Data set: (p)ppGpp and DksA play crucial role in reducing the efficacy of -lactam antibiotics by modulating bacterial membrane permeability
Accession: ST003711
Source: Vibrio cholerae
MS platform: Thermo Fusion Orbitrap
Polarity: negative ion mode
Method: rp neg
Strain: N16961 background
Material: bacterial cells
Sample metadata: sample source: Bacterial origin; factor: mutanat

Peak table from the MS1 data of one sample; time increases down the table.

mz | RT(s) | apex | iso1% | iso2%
299.016 | 487 | 7.2e3 | - | -
260.981 | 487 | 5.9e3 | - | -
566.903 | 487 | 4.9e3 | - | -
261.135 | 488 | 3.0e4 | - | -
183.005 | 488 | 1.4e4 | - | -
333.111 | 488 | 1.2e4 | - | -
103.976 | 488 | 7.8e3 | - | -
692.361 | 488 | 7.7e3 | - | -
361.970 | 488 | 5.2e3 | - | -
379.922 | 488 | 4.2e3 | - | -
294.982 | 490 | 1.8e4 | - | -
254.990 | 490 | 1.1e4 | - | -
530.867 | 490 | 7.4e3 | - | -
169.008 | 490 | 5.8e3 | - | -
297.134 | 492 | 2.1e4 | - | -
224.979 | 492 | 7.8e3 | - | -
142.992 | 492 | 7.7e3 | - | -
248.979 | 492 | 6.8e3 | - | -
154.933 | 492 | 6.4e3 | - | -
164.927 | 494 | 3.1e4 | - | -
90.995 | 494 | 1.0e4 | - | -
213.016 | 494 | 9.9e3 | - | -
302.991 | 494 | 9.1e3 | - | -
193.051 | 494 | 8.2e3 | - | -
387.115 | 494 | 7.6e3 | - | -
316.875 | 494 | 6.6e3 | - | -
207.005 | 495 | 1.5e4 | - | -
257.006 | 495 | 1.1e4 | - | -
239.011 | 495 | 8.1e3 | - | -
317.892 | 495 | 8.1e3 | - | -
656.886 | 495 | 7.2e3 | - | -
129.936 | 495 | 4.8e3 | - | -
644.851 | 495 | 4.7e3 | - | -
287.033 | 497 | 1.4e4 | - | -
248.999 | 497 | 8.1e3 | - | -
230.989 | 499 | 1.2e4 | - | -
291.986 | 499 | 9.3e3 | - | -
363.029 | 499 | 9.2e3 | - | -
275.016 | 499 | 7.1e3 | - | -
576.864 | 499 | 6.8e3 | - | -
305.007 | 499 | 6.6e3 | - | -
329.007 | 499 | 6.3e3 | - | -
331.022 | 501 | 9.6e3 | - | -
282.978 | 501 | 8.6e3 | - | -
198.923 | 501 | 7.6e3 | - | -
214.953 | 501 | 6.7e3 | - | -
370.887 | 501 | 6.5e3 | - | -
362.875 | 501 | 5.7e3 | - | -
237.016 | 501 | 5.0e3 | - | -
309.997 | 502 | 3.2e4 | - | -
208.984 | 502 | 2.3e4 | - | -
205.009 | 502 | 1.4e4 | - | -
170.987 | 502 | 1.3e4 | - | -
243.124 | 502 | 1.0e4 | - | -
293.007 | 504 | 2.9e4 | - | -
261.017 | 504 | 1.1e4 | - | -
422.991 | 504 | 8.2e3 | - | -
393.976 | 504 | 6.0e3 | - | -
185.911 | 504 | 5.7e3 | - | -
121.944 | 506 | 3.3e4 | - | -
171.103 | 506 | 3.2e4 | - | -
204.989 | 506 | 2.3e4 | - | -
319.039 | 506 | 1.9e4 | - | -
236.979 | 506 | 1.4e4 | - | -
277.008 | 506 | 8.9e3 | - | -
346.997 | 506 | 8.8e3 | - | -
204.925 | 506 | 5.6e3 | - | -
333.018 | 508 | 2.3e4 | - | -
300.902 | 508 | 1.6e4 | - | -
159.979 | 508 | 1.5e4 | - | -
272.981 | 508 | 1.3e4 | - | -
599.871 | 508 | 9.9e3 | - | -
325.988 | 508 | 8.8e3 | - | -
154.992 | 508 | 8.2e3 | - | -
508.877 | 508 | 7.4e3 | - | -
324.012 | 508 | 7.4e3 | - | -
262.995 | 508 | 7.1e3 | - | -
427.005 | 508 | 5.7e3 | - | -
303.027 | 508 | 5.6e3 | - | -
268.985 | 510 | 2.8e4 | - | -
319.003 | 510 | 2.7e4 | - | -
250.995 | 510 | 2.4e4 | - | -
582.881 | 510 | 1.8e4 | - | -
243.956 | 510 | 1.7e4 | - | -
208.937 | 510 | 1.5e4 | - | -
531.884 | 510 | 1.5e4 | - | -
413.026 | 510 | 1.3e4 | - | -
354.003 | 510 | 1.2e4 | - | -
352.988 | 510 | 1.1e4 | - | -
219.005 | 510 | 9.5e3 | - | -
453.868 | 510 | 8.2e3 | - | -
401.025 | 510 | 6.4e3 | - | -
227.011 | 511 | 1.9e4 | - | -
350.928 | 511 | 1.8e4 | - | -
255.026 | 511 | 1.7e4 | - | -
186.999 | 511 | 1.5e4 | - | -
253.011 | 511 | 1.4e4 | - | -
239.011 | 511 | 8.4e3 | - | -
178.949 | 511 | 8.2e3 | - | -
440.889 | 511 | 8.2e3 | - | -
